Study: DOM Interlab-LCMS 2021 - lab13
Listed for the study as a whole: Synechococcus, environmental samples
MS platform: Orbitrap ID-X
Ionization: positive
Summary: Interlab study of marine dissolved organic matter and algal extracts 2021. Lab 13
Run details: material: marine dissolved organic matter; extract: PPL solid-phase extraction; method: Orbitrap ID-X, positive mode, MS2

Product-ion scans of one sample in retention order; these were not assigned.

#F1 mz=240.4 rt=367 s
[69.1 36]
[69.1 999]
[72.1 89]
[86.1 137]
[87.1 243]
[95.2 79]
[97.1 35]
[104.2 601]
[170.3 86]
[172.3 367]
[173.5 93]
[177.3 90]
[180.3 105]
[181.3 107]
[208.3 58]
[222.3 136]
[240.4 139]
[240.4 107]
[240.4 858]

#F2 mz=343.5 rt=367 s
[102.2 999]
[123.2 200]
[136.2 235]
[163.2 234]
[205.3 153]
[247.3 185]
[263.4 223]
[265.4 239]
[281.4 221]
[291.4 178]
[309.4 154]
[309.4 453]
[327.4 184]
[327.5 241]
[343.5 529]
[343.5 315]

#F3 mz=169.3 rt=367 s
[55.1 51]
[67.1 52]
[71.1 157]
[79.1 60]
[81.2 365]
[83.1 59]
[85.1 173]
[95.1 84]
[95.2 55]
[99.1 254]
[109.2 410]
[123.2 160]
[127.2 999]
[137.2 72]
[141.2 262]
[151.2 240]
[169.3 736]

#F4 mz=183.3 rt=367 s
[55.1 101]
[57.0 38]
[67.1 188]
[79.1 134]
[81.2 346]
[85.1 44]
[93.2 112]
[95.1 252]
[95.2 300]
[105.2 252]
[109.2 611]
[109.2 120]
[114.1 284]
[119.2 196]
[123.2 76]
[123.2 728]
[123.2 163]
[132.1 44]
[137.2 481]
[151.2 999]
[165.3 289]
[183.3 314]

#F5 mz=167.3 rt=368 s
[55.1 296]
[55.1 81]
[69.1 21]
[79.1 216]
[81.2 140]
[83.2 110]
[85.0 32]
[91.1 180]
[93.2 233]
[95.1 112]
[105.2 89]
[107.2 715]
[109.2 666]
[111.2 147]
[121.2 203]
[131.2 228]
[139.2 191]
[149.2 502]
[167.3 999]

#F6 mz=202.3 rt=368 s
[79.1 45]
[81.2 33]
[93.2 65]
[107.2 184]
[109.2 134]
[121.2 179]
[125.2 35]
[131.2 56]
[139.2 92]
[149.2 221]
[167.3 999]
[173.5 41]
[185.3 215]
[202.3 41]
[202.3 34]
[202.4 49]

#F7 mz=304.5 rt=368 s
[82.1 114]
[105.1 60]
[108.2 33]
[119.2 29]
[150.2 62]
[182.3 999]
[183.3 35]
[304.5 732]

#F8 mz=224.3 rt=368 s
[55.1 85]
[57.0 74]
[58.1 198]
[73.1 211]
[93.2 585]
[114.1 845]
[121.2 269]
[122.2 310]
[123.2 268]
[132.1 155]
[136.2 427]
[137.2 363]
[142.1 433]
[160.1 197]
[164.2 372]
[165.2 337]
[165.3 315]
[183.3 805]
[192.3 678]
[196.3 659]
[224.3 813]
[224.4 999]

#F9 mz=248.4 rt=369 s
[83.2 361]
[107.2 859]
[129.2 434]
[135.2 757]
[139.2 134]
[143.2 103]
[147.2 65]
[153.2 210]
[157.2 147]
[163.2 576]
[167.3 297]
[181.3 392]
[195.3 627]
[199.3 53]
[199.3 256]
[213.3 804]
[231.4 215]
[248.3 280]
[248.4 341]
[248.4 999]
[248.4 291]

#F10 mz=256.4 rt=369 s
[122.2 63]
[136.2 108]
[150.2 33]
[151.2 24]
[164.2 148]
[168.3 63]
[179.2 25]
[182.3 28]
[192.3 365]
[196.3 320]
[224.3 999]
[256.4 56]
[256.4 21]

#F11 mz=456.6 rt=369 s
[331.4 128]
[345.4 281]
[345.5 331]
[359.5 337]
[363.5 337]
[377.5 447]
[377.5 352]
[391.5 288]
[391.5 279]
[395.5 436]
[405.5 408]
[405.6 617]
[409.5 285]
[423.5 919]
[423.6 999]
[441.6 595]
[441.6 468]

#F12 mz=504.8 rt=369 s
[89.1 311]
[117.2 999]
[118.2 50]
[133.2 289]
[161.2 123]
[177.3 82]
[409.6 53]
[419.5 63]
[423.5 48]
[437.5 50]
[437.6 53]
[451.6 63]
[451.6 104]
[469.6 67]
[469.6 122]
[470.6 50]
[487.7 57]
[487.8 195]
[488.8 80]
[504.7 82]
[504.7 73]
[504.8 147]
